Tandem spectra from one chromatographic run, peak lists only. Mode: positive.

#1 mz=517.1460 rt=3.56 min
517.1464:100 473.1575:13 348.9731:7 169.9509:6 116.1570:6

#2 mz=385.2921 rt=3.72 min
385.2916:100 293.2098:6 123.0416:12 66.9281:4 54.0689:4

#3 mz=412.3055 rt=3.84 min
412.3112:100 123.0415:6 64.0550:5

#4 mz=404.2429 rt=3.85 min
404.2427:100 389.9425:7 304.1898:17 286.1802:21 152.8340:6 101.0595:8 65.0709:6 55.0546:15

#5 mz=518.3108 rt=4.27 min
518.3104:100 400.2477:9 382.2372:12 378.4057:6 346.4211:5 239.2552:5 233.0564:5 101.0599:12 55.0546:9 53.8977:4

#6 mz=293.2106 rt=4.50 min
293.2078:100 275.1997:72 275.1231:41 271.1391:21 265.1394:21 257.1121:26 163.1122:21 151.1116:23 147.1167:28 133.1009:26 131.0854:21 123.0804:21 121.1011:27 109.0647:72 107.0855:24 105.0699:23 95.0855:29 95.0493:21 93.0700:26 81.0700:85 79.0542:25 67.0545:20

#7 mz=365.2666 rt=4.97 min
365.2666:100 212.7852:5 139.1650:4 126.0528:5 119.9895:4 106.8661:5 85.1028:5

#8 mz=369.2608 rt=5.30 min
369.2615:100 237.1103:6 209.0776:7 201.1472:5 181.0832:7 148.0601:6 123.0413:14 85.0920:6 67.0186:5 63.0895:4

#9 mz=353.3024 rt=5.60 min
353.3024:100 123.0418:6 113.1447:5

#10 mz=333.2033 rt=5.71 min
333.2038:100 99.1155:5 81.9895:7 59.9821:5 56.0109:5

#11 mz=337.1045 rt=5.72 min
337.1035:100 192.0646:6 79.9308:5 64.9778:12 55.9692:5

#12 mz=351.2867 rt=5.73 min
351.2870:100 316.6571:4 293.1356:6 277.0809:4 157.8883:4 143.0615:3 123.0415:6 62.8981:3

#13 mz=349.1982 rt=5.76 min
349.1987:100 71.0011:4

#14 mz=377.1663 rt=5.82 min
377.1662:100 359.1584:20 317.2006:27 313.2038:21 300.1931:7 299.1897:71 295.1950:44 288.6838:7 281.1781:19 250.8898:6 237.7290:6 188.9742:18 170.9633:26 152.9528:12 56.9652:29 54.0696:6

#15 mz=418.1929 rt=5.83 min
395.1774:100 378.1695:7 377.1665:70 317.2001:18 313.2060:8 299.1887:32 295.1940:18 281.1779:8 188.9740:13 170.9633:15 168.1096:5 56.9652:13

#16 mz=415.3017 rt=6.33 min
415.3026:100 123.0418:5 119.0857:12 115.0365:33

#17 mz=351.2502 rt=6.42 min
351.2501:100 293.1353:25 239.0517:6 237.1095:15 181.0826:9 132.0906:7 123.0412:14 114.0506:6 71.0149:5 63.0079:5

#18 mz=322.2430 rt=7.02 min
322.2430:100 265.1039:8 235.1291:5 209.0777:5 91.8969:3

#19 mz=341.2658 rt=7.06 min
341.2660:100 123.0416:10 61.9374:5

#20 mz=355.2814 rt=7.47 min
355.2811:100 115.1538:6 71.0857:6 58.9841:6

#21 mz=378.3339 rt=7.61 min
378.3340:100 322.0056:8 259.3077:8 99.9424:5 55.0017:5

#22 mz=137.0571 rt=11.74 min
137.0569:100 109.0764:82 95.0857:57 95.0605:55 89.0496:55 73.0329:53 56.9796:43

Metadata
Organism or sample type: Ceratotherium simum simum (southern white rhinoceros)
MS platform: Q Exactive
Latitude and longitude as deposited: 32.88 N, 117.23 W
Setting: zoo
Material: feces
Sex: female
Health: healthy
Method: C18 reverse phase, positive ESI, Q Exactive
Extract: methanol-water (1:1)
Study: SD Zoo - Rhino fecal samples 2019
Keywords: Rhino, fecal
Accession: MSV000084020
